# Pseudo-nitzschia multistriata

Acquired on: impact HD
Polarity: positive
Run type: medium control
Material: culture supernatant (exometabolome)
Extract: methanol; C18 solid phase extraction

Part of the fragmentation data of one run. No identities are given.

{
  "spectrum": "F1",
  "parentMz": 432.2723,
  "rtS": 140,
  "mass": [89.0156, 110.0323, 122.0337, 123.0409, 124.0488, 133.0505, 134.0529, 177.0833, 281.0890, 415.2473],
  "intensity": [836, 68, 259, 220, 131, 1000, 76, 348, 127, 93]
}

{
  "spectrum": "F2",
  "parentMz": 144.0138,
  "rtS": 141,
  "mass": [111.9827, 112.9902, 113.9936, 114.9869, 126.0010, 144.0138],
  "intensity": [311, 1000, 44, 42, 234, 248]
}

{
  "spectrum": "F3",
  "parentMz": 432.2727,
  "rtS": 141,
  "mass": [86.9991, 89.0156, 90.0199, 122.0335, 123.0407, 124.0485, 133.0504, 177.0833, 221.1166, 415.2461],
  "intensity": [50, 845, 45, 85, 84, 75, 1000, 392, 65, 89]
}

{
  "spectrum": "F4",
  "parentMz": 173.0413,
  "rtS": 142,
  "mass": [95.0064, 104.0084, 105.0075, 128.0127, 129.0157, 145.0423, 155.0282, 156.0313, 173.0414],
  "intensity": [32, 403, 57, 363, 43, 109, 1000, 109, 211]
}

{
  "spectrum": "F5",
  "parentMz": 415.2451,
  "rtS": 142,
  "mass": [86.9989, 89.0154, 122.0337, 123.0417, 133.0502, 177.0839, 202.0804, 253.0899, 281.0894, 329.0766],
  "intensity": [83, 1000, 225, 142, 784, 149, 101, 124, 215, 103]
}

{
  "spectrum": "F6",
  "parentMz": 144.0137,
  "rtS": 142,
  "mass": [80.0031, 84.9665, 111.9821, 112.9901, 113.9948, 114.9855, 125.9995, 144.0140],
  "intensity": [33, 32, 283, 1000, 66, 55, 237, 266]
}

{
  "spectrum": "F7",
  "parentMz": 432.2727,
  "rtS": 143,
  "mass": [89.0157, 110.0312, 122.0335, 123.0414, 124.0492, 125.0535, 133.0503, 177.0835, 253.0912, 281.0885],
  "intensity": [1000, 393, 524, 646, 604, 124, 781, 217, 256, 226]
}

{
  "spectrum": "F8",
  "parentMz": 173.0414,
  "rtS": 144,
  "mass": [104.0086, 105.0084, 128.0129, 129.0163, 145.0423, 155.0283, 156.0314, 173.0417],
  "intensity": [390, 55, 353, 39, 92, 1000, 116, 200]
}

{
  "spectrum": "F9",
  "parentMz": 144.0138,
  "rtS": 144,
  "mass": [98.9836, 111.9824, 112.9901, 113.9940, 126.0004, 144.0145],
  "intensity": [31, 309, 1000, 73, 215, 258]
}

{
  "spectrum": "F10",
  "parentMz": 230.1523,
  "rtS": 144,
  "mass": [84.0360, 93.0268, 95.0423, 109.0237, 112.0724, 130.0865, 131.0889, 174.0832, 175.0837, 187.0606],
  "intensity": [85, 31, 126, 32, 327, 1000, 35, 617, 46, 38]
}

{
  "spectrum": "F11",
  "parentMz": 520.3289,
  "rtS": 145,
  "mass": [86.9999, 89.0157, 122.0335, 131.0350, 133.0503, 134.0540, 175.0670, 177.0831, 221.1152, 503.3026],
  "intensity": [56, 656, 46, 35, 1000, 89, 39, 393, 59, 111]
}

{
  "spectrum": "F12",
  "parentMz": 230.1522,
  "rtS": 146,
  "mass": [84.0353, 91.0111, 95.0430, 109.0248, 112.0728, 113.0580, 130.0866, 131.0896, 174.0832, 175.0878],
  "intensity": [85, 31, 110, 41, 431, 39, 1000, 75, 709, 56]
}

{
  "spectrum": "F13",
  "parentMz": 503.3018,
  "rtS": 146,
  "mass": [89.0160, 102.9987, 106.0237, 122.0338, 123.0416, 133.0503, 173.0419, 177.0838, 333.0754, 501.2288],
  "intensity": [1000, 251, 166, 238, 234, 933, 281, 208, 167, 128]
}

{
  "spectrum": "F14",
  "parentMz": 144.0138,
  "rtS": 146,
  "mass": [98.9844, 111.9823, 112.9902, 113.9929, 114.9850, 126.0003, 128.0127, 144.0142],
  "intensity": [33, 354, 1000, 71, 38, 240, 103, 292]
}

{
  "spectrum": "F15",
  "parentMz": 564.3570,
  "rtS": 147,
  "mass": [86.9996, 89.0157, 131.0338, 133.0503, 134.0547, 175.0657, 177.0834, 178.0865, 221.1150, 547.3284],
  "intensity": [63, 639, 39, 1000, 56, 54, 387, 41, 67, 123]
}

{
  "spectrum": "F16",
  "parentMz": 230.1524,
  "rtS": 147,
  "mass": [84.0351, 95.0428, 112.0728, 113.0578, 130.0864, 131.0909, 174.0830, 175.0867],
  "intensity": [65, 119, 466, 35, 1000, 58, 686, 43]
}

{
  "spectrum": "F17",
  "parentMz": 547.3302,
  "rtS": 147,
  "mass": [87.0006, 89.0159, 102.9983, 122.0368, 131.0327, 133.0504, 173.0418, 177.0836, 230.1537, 281.0862],
  "intensity": [197, 917, 579, 433, 205, 1000, 404, 551, 441, 287]
}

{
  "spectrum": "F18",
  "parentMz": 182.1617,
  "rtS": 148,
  "mass": [83.0403, 95.0423, 100.0699, 123.0425, 133.9702, 136.9895, 165.0125, 166.0039, 180.0391, 182.1622],
  "intensity": [443, 113, 178, 174, 138, 110, 72, 77, 107, 1000]
}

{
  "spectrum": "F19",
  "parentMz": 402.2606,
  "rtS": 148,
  "mass": [109.0249, 121.0631, 122.0333, 123.0423, 124.0438, 133.0636, 173.0414, 174.0398, 400.1975, 400.2406],
  "intensity": [219, 236, 652, 219, 210, 216, 1000, 219, 352, 501]
}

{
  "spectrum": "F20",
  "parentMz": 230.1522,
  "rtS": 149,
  "mass": [84.0351, 95.0428, 112.0728, 113.0571, 130.0865, 131.0897, 174.0835, 175.0865],
  "intensity": [88, 105, 468, 32, 1000, 71, 491, 38]
}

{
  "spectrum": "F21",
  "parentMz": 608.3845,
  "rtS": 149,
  "mass": [89.0153, 102.9969, 122.0341, 123.0424, 131.0335, 133.0503, 134.0551, 173.0419, 174.0437, 177.0815],
  "intensity": [713, 218, 187, 169, 170, 1000, 146, 667, 156, 281]
}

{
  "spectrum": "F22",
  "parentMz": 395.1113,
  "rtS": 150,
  "mass": [110.0316, 123.0418, 124.0494, 125.0526, 137.0474, 144.0135, 221.1160, 253.0916, 254.0967, 281.0896],
  "intensity": [435, 1000, 752, 53, 97, 47, 177, 250, 58, 91]
}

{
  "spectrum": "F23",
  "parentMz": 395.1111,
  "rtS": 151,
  "mass": [110.0315, 123.0419, 124.0492, 132.0094, 137.0472, 144.0140, 148.0433, 221.1159, 253.0907, 281.0892],
  "intensity": [466, 1000, 814, 102, 107, 133, 139, 192, 191, 108]
}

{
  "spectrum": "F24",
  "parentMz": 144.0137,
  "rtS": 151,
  "mass": [98.9852, 111.9824, 112.9900, 113.9932, 125.9997, 144.0138],
  "intensity": [43, 329, 1000, 66, 252, 284]
}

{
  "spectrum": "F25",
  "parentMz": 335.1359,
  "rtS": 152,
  "mass": [91.0105, 106.0246, 113.9978, 122.0336, 123.0400, 157.0684, 160.0114, 163.0684, 291.1442, 335.1364],
  "intensity": [214, 360, 336, 1000, 201, 203, 705, 327, 330, 302]
}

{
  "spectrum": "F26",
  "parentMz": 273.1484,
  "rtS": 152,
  "mass": [102.0143, 105.0289, 116.0320, 119.0495, 123.0421, 135.0454, 159.0852, 214.1554, 271.1295, 273.1492],
  "intensity": [57, 41, 178, 40, 56, 41, 42, 99, 67, 1000]
}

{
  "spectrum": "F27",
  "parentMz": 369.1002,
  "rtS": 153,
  "mass": [86.9822, 99.9972, 107.0093, 113.9978, 128.0168, 160.0113, 174.0286, 190.0599, 193.0709, 279.0991],
  "intensity": [136, 129, 167, 338, 674, 1000, 485, 153, 341, 210]
}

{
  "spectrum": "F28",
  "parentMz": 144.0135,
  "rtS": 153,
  "mass": [70.9459, 91.0109, 98.9836, 111.9823, 112.9901, 113.9938, 114.9854, 125.9997, 144.0142],
  "intensity": [33, 43, 39, 314, 1000, 68, 46, 240, 261]
}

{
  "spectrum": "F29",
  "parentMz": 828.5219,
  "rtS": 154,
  "mass": [89.0152, 133.0503, 134.0535, 160.0102, 174.0293, 177.0843, 221.1156, 295.1091, 325.1067, 828.5262],
  "intensity": [326, 1000, 180, 184, 135, 347, 131, 133, 392, 145]
}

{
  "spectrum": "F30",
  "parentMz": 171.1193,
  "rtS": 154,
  "mass": [71.9966, 83.0392, 89.0261, 104.0082, 129.0174, 130.0308, 154.0316, 155.0291, 156.0502, 171.1194],
  "intensity": [1000, 226, 152, 232, 126, 92, 103, 519, 135, 154]
}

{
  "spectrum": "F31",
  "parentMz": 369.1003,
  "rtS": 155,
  "mass": [99.9969, 107.0086, 113.9979, 128.0162, 160.0112, 174.0293, 190.0582, 193.0704, 229.0404, 279.0996],
  "intensity": [103, 142, 337, 754, 1000, 493, 144, 395, 92, 238]
}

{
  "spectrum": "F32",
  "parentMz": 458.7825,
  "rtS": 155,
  "mass": [89.0154, 102.9985, 133.0505, 160.0114, 177.0828, 456.2243, 457.1536, 457.1868, 457.2247, 457.2668],
  "intensity": [637, 332, 1000, 374, 341, 258, 231, 267, 288, 327]
}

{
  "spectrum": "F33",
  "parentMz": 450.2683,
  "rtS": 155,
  "mass": [89.0145, 123.0434, 128.0349, 133.0500, 207.0683, 208.0700, 430.3246, 431.3273, 432.3299, 448.2569],
  "intensity": [42, 42, 37, 61, 104, 39, 1000, 327, 52, 38]
}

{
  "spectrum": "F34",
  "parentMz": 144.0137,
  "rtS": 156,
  "mass": [111.9821, 112.9899, 113.9936, 114.9871, 126.0009, 144.0142],
  "intensity": [380, 1000, 73, 68, 324, 254]
}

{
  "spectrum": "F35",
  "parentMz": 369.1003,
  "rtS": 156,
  "mass": [107.0088, 113.9981, 128.0165, 160.0114, 174.0291, 176.1151, 190.0592, 193.0705, 279.0990, 325.1082],
  "intensity": [148, 338, 883, 1000, 456, 154, 218, 354, 206, 93]
}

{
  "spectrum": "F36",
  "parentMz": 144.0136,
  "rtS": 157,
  "mass": [70.9470, 111.9818, 112.9905, 113.9926, 114.9866, 126.0004, 144.0137],
  "intensity": [41, 338, 1000, 59, 63, 220, 281]
}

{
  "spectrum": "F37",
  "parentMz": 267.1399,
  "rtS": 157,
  "mass": [105.0290, 107.0456, 119.0477, 123.0428, 125.0225, 149.0630, 191.0794, 192.1471, 209.0923, 223.0871],
  "intensity": [395, 356, 350, 476, 626, 502, 466, 1000, 476, 341]
}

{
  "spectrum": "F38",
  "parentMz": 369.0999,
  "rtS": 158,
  "mass": [86.9817, 99.9978, 107.0088, 113.9983, 128.0164, 160.0113, 174.0289, 190.0591, 193.0701, 279.0984],
  "intensity": [146, 149, 176, 412, 946, 1000, 450, 210, 420, 164]
}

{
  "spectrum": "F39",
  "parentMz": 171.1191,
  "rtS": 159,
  "mass": [71.9963, 72.9986, 83.0401, 89.0276, 104.0091, 123.0426, 128.0241, 130.0373, 155.0280, 171.1198],
  "intensity": [1000, 38, 188, 256, 47, 66, 56, 43, 166, 185]
}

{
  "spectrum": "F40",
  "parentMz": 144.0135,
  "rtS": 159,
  "mass": [97.9632, 111.9819, 112.9902, 113.9934, 114.9862, 125.9998, 144.0134],
  "intensity": [36, 429, 1000, 97, 72, 253, 249]
}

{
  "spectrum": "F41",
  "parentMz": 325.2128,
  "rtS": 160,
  "mass": [84.0357, 86.0519, 91.0107, 92.0132, 128.0164, 148.0793, 174.0303, 233.1430, 234.1461, 325.2137],
  "intensity": [177, 412, 1000, 68, 117, 50, 49, 815, 85, 120]
}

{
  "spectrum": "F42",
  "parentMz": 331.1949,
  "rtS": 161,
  "mass": [91.0109, 109.0239, 109.0611, 123.0423, 133.0650, 145.0676, 197.0465, 199.0430, 329.1801, 331.1956],
  "intensity": [48, 49, 45, 49, 57, 78, 125, 49, 403, 1000]
}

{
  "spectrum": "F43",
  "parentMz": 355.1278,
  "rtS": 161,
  "mass": [106.0244, 111.0417, 121.0654, 123.0435, 132.0088, 133.0655, 134.0250, 145.0673, 177.0612, 336.1831],
  "intensity": [1000, 130, 143, 154, 319, 184, 247, 154, 137, 229]
}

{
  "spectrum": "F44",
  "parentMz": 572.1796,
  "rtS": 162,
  "mass": [106.0249, 128.0163, 132.0087, 160.0115, 174.0294, 201.0398, 259.0513, 265.0794, 310.1038, 333.0762],
  "intensity": [750, 559, 260, 930, 948, 284, 501, 1000, 496, 816]
}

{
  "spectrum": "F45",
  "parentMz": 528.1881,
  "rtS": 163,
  "mass": [106.0247, 128.0164, 174.0289, 264.0938, 265.0786, 292.0912, 310.1035, 350.1049, 483.1688, 528.1896],
  "intensity": [517, 614, 1000, 180, 463, 225, 365, 243, 174, 212]
}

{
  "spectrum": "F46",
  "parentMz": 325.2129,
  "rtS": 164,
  "mass": [84.0357, 86.0517, 91.0107, 92.0155, 133.0647, 157.0688, 214.0989, 233.1425, 234.1458, 325.2143],
  "intensity": [215, 341, 1000, 54, 55, 54, 63, 647, 99, 63]
}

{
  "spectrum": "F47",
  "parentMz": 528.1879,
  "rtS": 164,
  "mass": [106.0242, 110.0317, 123.0422, 124.0490, 128.0160, 174.0294, 233.1098, 265.0786, 278.1718, 310.1037],
  "intensity": [527, 302, 612, 646, 423, 712, 197, 347, 1000, 202]
}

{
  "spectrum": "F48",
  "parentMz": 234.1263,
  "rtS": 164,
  "mass": [91.0103, 105.0297, 106.0456, 115.0152, 117.0307, 129.0332, 133.0653, 143.0506, 203.0612, 218.0856],
  "intensity": [1000, 494, 337, 360, 440, 788, 379, 376, 471, 678]
}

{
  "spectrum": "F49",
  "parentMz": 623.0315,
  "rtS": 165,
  "mass": [278.1735, 393.9608, 413.9681, 415.9624, 455.9805, 475.9880, 477.9832, 540.0038, 558.0140, 623.0315],
  "intensity": [285, 174, 108, 123, 164, 191, 343, 880, 281, 1000]
}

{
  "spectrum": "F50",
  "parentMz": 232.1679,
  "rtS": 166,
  "mass": [91.0107, 106.0455, 117.0313, 129.0336, 178.0498, 191.0579, 203.0601, 204.0669, 217.0776, 218.0840],
  "intensity": [680, 416, 440, 487, 407, 780, 991, 614, 567, 1000]
}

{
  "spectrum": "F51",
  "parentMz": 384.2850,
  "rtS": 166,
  "mass": [105.0287, 113.9982, 117.0511, 119.0472, 123.0430, 124.9969, 135.0456, 160.0120, 183.0123, 229.0401],
  "intensity": [211, 445, 342, 210, 231, 199, 206, 1000, 265, 243]
}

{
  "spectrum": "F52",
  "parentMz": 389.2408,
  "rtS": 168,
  "mass": [119.0478, 143.0270, 189.0391, 191.0567, 201.0200, 217.0384, 255.0370, 304.0933, 387.2255, 389.2408],
  "intensity": [56, 81, 89, 74, 58, 101, 76, 97, 304, 1000]
}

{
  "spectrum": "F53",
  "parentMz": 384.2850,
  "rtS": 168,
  "mass": [113.9985, 123.0426, 124.9980, 136.9993, 160.0112, 161.0137, 183.0120, 211.0296, 229.0411, 257.0394],
  "intensity": [400, 112, 185, 237, 1000, 90, 98, 94, 191, 117]
}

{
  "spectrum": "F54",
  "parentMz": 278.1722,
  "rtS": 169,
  "mass": [91.0106, 105.0295, 117.0316, 155.0531, 179.0568, 191.0583, 204.0671, 205.0753, 218.0852, 233.1109],
  "intensity": [469, 598, 749, 498, 395, 1000, 374, 617, 683, 726]
}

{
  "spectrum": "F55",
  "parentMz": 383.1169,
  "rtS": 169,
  "mass": [113.9980, 124.9973, 137.0001, 160.0118, 161.0151, 183.0125, 211.0295, 229.0413, 257.0392, 259.1482],
  "intensity": [356, 195, 153, 1000, 77, 148, 76, 201, 90, 94]
}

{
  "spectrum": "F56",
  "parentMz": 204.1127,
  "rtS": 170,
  "mass": [91.0106, 105.0284, 115.0153, 117.0309, 128.0260, 129.0336, 130.0398, 141.0354, 143.0514, 145.0675],
  "intensity": [1000, 363, 124, 385, 154, 237, 117, 119, 203, 523]
}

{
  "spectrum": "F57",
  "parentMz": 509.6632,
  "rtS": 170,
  "mass": [106.0247, 113.9983, 160.0114, 161.0144, 161.0383, 259.0538, 320.0916, 321.0956, 333.0775, 507.2466],
  "intensity": [196, 186, 1000, 58, 78, 66, 198, 57, 117, 53]
}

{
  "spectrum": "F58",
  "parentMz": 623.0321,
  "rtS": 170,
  "mass": [393.9612, 413.9691, 415.9650, 455.9812, 475.9897, 477.9832, 540.0038, 541.0076, 558.0146, 623.0318],
  "intensity": [207, 144, 132, 174, 160, 319, 873, 89, 253, 1000]
}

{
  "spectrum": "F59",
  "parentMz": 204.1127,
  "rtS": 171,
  "mass": [91.0106, 105.0294, 115.0154, 117.0310, 119.0469, 128.0250, 129.0334, 143.0511, 145.0294, 145.0685],
  "intensity": [1000, 216, 157, 303, 111, 240, 173, 260, 109, 225]
}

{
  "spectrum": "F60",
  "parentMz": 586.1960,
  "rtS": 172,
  "mass": [106.0246, 160.0116, 201.0400, 217.0405, 259.0518, 265.0784, 293.0757, 310.1041, 333.0769, 334.0795],
  "intensity": [352, 636, 435, 193, 532, 546, 188, 298, 1000, 202]
}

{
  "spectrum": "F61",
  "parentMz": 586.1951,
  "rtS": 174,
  "mass": [106.0242, 123.0420, 160.0121, 165.0601, 259.0518, 265.0805, 265.1207, 310.1034, 333.0772, 558.0188],
  "intensity": [518, 384, 858, 306, 285, 435, 303, 307, 1000, 272]
}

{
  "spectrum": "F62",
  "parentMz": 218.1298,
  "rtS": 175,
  "mass": [91.0106, 105.0293, 117.0311, 128.0252, 129.0332, 133.0302, 143.0519, 145.0674, 157.0684, 218.1311],
  "intensity": [1000, 410, 314, 117, 311, 485, 189, 590, 120, 218]
}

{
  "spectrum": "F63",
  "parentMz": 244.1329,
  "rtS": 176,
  "mass": [84.0358, 86.0146, 95.0427, 121.0626, 128.0341, 144.0670, 149.1009, 156.0686, 157.0694, 161.0645],
  "intensity": [1000, 279, 282, 244, 381, 657, 274, 402, 230, 267]
}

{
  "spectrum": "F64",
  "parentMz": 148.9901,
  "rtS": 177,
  "mass": [64.9893, 79.0089, 91.0104, 92.9906, 106.0249, 107.0432, 111.0045, 120.9925, 121.9954, 148.9904],
  "intensity": [256, 32, 56, 131, 39, 46, 203, 961, 88, 1000]
}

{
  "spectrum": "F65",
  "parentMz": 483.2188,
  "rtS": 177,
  "mass": [106.0247, 132.0083, 148.0423, 176.0417, 219.0525, 265.0784, 266.0819, 293.0754, 310.1031, 352.1172],
  "intensity": [1000, 375, 433, 248, 151, 843, 187, 187, 229, 439]
}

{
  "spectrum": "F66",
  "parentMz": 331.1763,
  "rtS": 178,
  "mass": [145.0314, 145.0667, 147.0829, 157.0683, 159.0505, 161.0656, 171.0518, 171.0863, 203.0814, 331.1777],
  "intensity": [247, 166, 173, 242, 180, 212, 251, 183, 1000, 340]
}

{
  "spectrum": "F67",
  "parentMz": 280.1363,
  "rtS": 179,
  "mass": [79.0076, 95.0062, 105.0039, 107.0088, 108.0125, 194.0543, 195.0572, 201.0210, 219.0334, 220.0359],
  "intensity": [92, 122, 105, 1000, 58, 580, 51, 182, 410, 57]
}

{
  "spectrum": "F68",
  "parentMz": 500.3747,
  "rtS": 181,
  "mass": [117.0525, 121.0637, 135.0450, 144.0127, 145.0677, 175.1039, 187.0843, 189.1006, 194.0553, 195.1106],
  "intensity": [1000, 671, 705, 487, 439, 415, 475, 415, 827, 402]
}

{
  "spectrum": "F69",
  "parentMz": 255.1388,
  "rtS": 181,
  "mass": [107.0451, 109.0613, 111.0399, 135.0461, 137.0612, 139.0409, 149.0996, 151.1167, 167.1138, 195.1126],
  "intensity": [461, 1000, 368, 461, 457, 468, 526, 514, 466, 563]
}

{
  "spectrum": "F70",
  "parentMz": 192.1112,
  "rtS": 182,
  "mass": [91.0107, 92.0147, 105.0033, 109.0249, 118.0265, 119.0118, 120.0166, 192.1113],
  "intensity": [460, 34, 30, 228, 48, 1000, 92, 96]
}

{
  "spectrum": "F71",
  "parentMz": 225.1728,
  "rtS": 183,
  "mass": [83.0400, 93.0261, 95.0414, 100.0702, 104.9940, 133.0657, 143.0839, 147.0107, 148.9908, 225.1736],
  "intensity": [346, 110, 79, 164, 77, 90, 1000, 86, 192, 988]
}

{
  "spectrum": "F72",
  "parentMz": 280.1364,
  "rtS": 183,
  "mass": [95.0075, 105.0296, 107.0088, 109.0622, 119.0473, 137.0614, 161.0654, 194.0551, 219.0351, 235.1470],
  "intensity": [164, 156, 1000, 207, 237, 151, 137, 531, 148, 201]
}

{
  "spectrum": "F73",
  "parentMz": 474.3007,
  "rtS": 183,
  "mass": [133.0523, 135.0450, 161.0649, 162.0674, 205.0982, 225.1724, 304.0933, 355.2001, 356.2036, 411.2665],
  "intensity": [143, 186, 353, 88, 162, 263, 114, 1000, 251, 331]
}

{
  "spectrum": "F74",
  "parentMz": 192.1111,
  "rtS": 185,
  "mass": [91.0110, 92.0145, 109.0250, 118.0260, 119.0118, 120.0163, 192.1111],
  "intensity": [632, 59, 145, 41, 1000, 72, 91]
}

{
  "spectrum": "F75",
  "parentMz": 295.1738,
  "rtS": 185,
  "mass": [91.0113, 95.0424, 105.0290, 109.0617, 119.0460, 123.0428, 131.0494, 133.0659, 145.0665, 171.1080],
  "intensity": [184, 178, 199, 188, 180, 331, 177, 256, 230, 1000]
}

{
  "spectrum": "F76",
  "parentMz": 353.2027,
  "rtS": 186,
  "mass": [107.0444, 121.0638, 123.0791, 135.0822, 147.0837, 149.0997, 231.1879, 307.1942, 308.1960, 353.2046],
  "intensity": [174, 312, 163, 230, 167, 205, 219, 1000, 230, 324]
}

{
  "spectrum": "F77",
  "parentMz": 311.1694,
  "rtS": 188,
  "mass": [111.0048, 137.0242, 137.0606, 153.0220, 163.0811, 181.0933, 191.0797, 209.0923, 210.0957, 237.0900],
  "intensity": [96, 56, 52, 233, 58, 82, 156, 1000, 113, 125]
}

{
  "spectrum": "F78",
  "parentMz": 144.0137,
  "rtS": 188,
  "mass": [70.9460, 98.9853, 111.9825, 112.9902, 113.9934, 114.9849, 126.0006, 144.0143],
  "intensity": [37, 38, 389, 1000, 51, 37, 318, 290]
}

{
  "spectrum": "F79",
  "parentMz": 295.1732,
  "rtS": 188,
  "mass": [95.0419, 105.0287, 107.0442, 119.0475, 123.0427, 131.0490, 133.0655, 145.0678, 148.9899, 161.0650],
  "intensity": [198, 233, 256, 297, 300, 289, 559, 296, 1000, 276]
}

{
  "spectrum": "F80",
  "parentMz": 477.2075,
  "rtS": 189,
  "mass": [143.0261, 171.0258, 189.0384, 199.0243, 217.0368, 218.0398, 304.0923, 305.0957, 332.0902, 475.2776],
  "intensity": [98, 33, 152, 69, 403, 49, 1000, 221, 35, 34]
}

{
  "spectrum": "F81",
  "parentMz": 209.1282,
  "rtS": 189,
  "mass": [139.0403, 155.0746, 179.0773, 180.0825, 192.0199, 193.0293, 193.0958, 194.1038, 195.1094, 209.1282],
  "intensity": [128, 231, 983, 90, 93, 92, 318, 1000, 120, 800]
}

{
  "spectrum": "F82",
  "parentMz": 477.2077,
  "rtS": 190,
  "mass": [143.0268, 171.0264, 189.0387, 199.0245, 217.0365, 218.0397, 304.0924, 305.0949, 475.2690, 475.3182],
  "intensity": [95, 43, 151, 70, 450, 56, 1000, 250, 47, 55]
}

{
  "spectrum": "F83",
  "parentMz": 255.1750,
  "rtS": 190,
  "mass": [95.0428, 98.9422, 107.0453, 109.0617, 119.0471, 121.0634, 135.0806, 137.0608, 161.1018, 209.0707],
  "intensity": [502, 702, 572, 896, 487, 902, 425, 1000, 535, 917]
}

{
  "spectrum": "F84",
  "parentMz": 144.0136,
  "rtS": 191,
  "mass": [111.9819, 112.9897, 113.9938, 114.9854, 126.0007, 144.0140],
  "intensity": [372, 1000, 48, 55, 269, 273]
}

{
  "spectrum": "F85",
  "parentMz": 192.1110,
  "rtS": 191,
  "mass": [91.0110, 107.0082, 109.0249, 115.0161, 119.0117, 120.0174, 134.0244, 145.0657, 166.0563, 192.1114],
  "intensity": [641, 46, 214, 98, 1000, 46, 75, 44, 48, 68]
}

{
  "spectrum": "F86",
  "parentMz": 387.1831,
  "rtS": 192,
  "mass": [98.9423, 147.0846, 174.9863, 175.9898, 192.9994, 227.0247, 231.0557, 275.0497, 331.1170, 332.1202],
  "intensity": [48, 44, 1000, 60, 86, 73, 111, 155, 468, 63]
}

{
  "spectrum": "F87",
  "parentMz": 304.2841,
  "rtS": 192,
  "mass": [91.0104, 92.0122, 105.0294, 119.0468, 145.0668, 159.0831, 171.0883, 212.2121, 213.2169, 304.2856],
  "intensity": [1000, 55, 92, 76, 61, 61, 57, 856, 80, 500]
}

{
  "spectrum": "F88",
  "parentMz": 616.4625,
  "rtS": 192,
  "mass": [115.0377, 117.0525, 123.0429, 175.1046, 179.0779, 233.1552, 285.0760, 305.1599, 334.1282, 540.0026],
  "intensity": [233, 1000, 152, 644, 153, 290, 178, 324, 197, 151]
}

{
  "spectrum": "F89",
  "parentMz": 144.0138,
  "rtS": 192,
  "mass": [84.9654, 98.9827, 111.9822, 112.9901, 113.9941, 114.9860, 125.9998, 127.0016, 128.0257, 144.0140],
  "intensity": [35, 42, 279, 1000, 86, 62, 246, 32, 58, 251]
}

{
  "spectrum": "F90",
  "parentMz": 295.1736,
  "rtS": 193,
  "mass": [100.9816, 119.0477, 133.0657, 137.0248, 139.0768, 147.0838, 165.0245, 175.0826, 193.0953, 221.0939],
  "intensity": [572, 342, 869, 745, 463, 417, 548, 919, 1000, 811]
}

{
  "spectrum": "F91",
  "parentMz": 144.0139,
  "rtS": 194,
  "mass": [70.9469, 80.0037, 111.9820, 112.9901, 113.9939, 114.9873, 126.0004, 144.0144],
  "intensity": [34, 33, 370, 1000, 85, 36, 261, 249]
}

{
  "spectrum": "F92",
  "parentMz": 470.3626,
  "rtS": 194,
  "mass": [121.0632, 123.0418, 135.0460, 143.0532, 144.0113, 145.0682, 147.0833, 157.0686, 161.0649, 165.0618],
  "intensity": [616, 593, 591, 554, 834, 1000, 577, 575, 703, 625]
}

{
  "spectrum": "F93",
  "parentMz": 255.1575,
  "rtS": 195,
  "mass": [81.0244, 93.0262, 95.0431, 107.0450, 109.0613, 121.0634, 123.0795, 135.0814, 149.0998, 255.1576],
  "intensity": [418, 462, 477, 456, 598, 441, 604, 461, 986, 1000]
}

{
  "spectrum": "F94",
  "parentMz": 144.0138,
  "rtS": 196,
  "mass": [98.9846, 111.9826, 112.9902, 113.9943, 114.9869, 126.0001, 144.0146],
  "intensity": [46, 309, 1000, 94, 49, 273, 275]
}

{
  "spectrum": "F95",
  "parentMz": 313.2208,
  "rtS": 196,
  "mass": [95.0429, 107.0452, 109.0615, 119.0474, 121.0634, 133.0651, 135.0821, 145.0667, 149.0994, 311.2040],
  "intensity": [904, 650, 644, 717, 835, 705, 1000, 657, 483, 663]
}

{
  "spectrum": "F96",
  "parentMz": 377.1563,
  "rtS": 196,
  "mass": [115.0150, 133.0294, 157.0696, 185.0231, 193.0744, 201.0201, 203.0367, 219.0332, 257.0531, 359.1442],
  "intensity": [194, 237, 577, 166, 450, 208, 311, 500, 1000, 389]
}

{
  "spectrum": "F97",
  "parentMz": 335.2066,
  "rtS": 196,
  "mass": [107.0453, 109.0603, 119.0469, 130.1224, 133.0656, 145.0313, 145.0683, 159.0855, 247.1484, 335.2062],
  "intensity": [334, 467, 846, 499, 488, 1000, 331, 399, 391, 518]
}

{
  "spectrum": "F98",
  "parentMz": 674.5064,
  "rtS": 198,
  "mass": [115.0376, 117.0526, 153.0577, 167.0631, 175.1032, 233.1540, 335.2068, 349.1823, 507.2478, 671.3757],
  "intensity": [138, 1000, 127, 125, 681, 230, 153, 292, 158, 141]
}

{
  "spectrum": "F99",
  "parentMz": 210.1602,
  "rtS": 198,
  "mass": [83.0401, 95.0063, 95.0447, 109.0617, 119.0503, 128.0699, 135.0069, 165.0421, 194.1027, 210.1599],
  "intensity": [767, 76, 80, 68, 87, 1000, 78, 149, 148, 382]
}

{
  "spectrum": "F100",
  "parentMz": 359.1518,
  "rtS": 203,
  "mass": [105.0291, 217.0770, 218.0488, 219.0561, 232.0660, 245.0749, 246.0783, 281.1147, 305.1167, 323.1287],
  "intensity": [1000, 293, 262, 193, 190, 748, 154, 158, 154, 340]
}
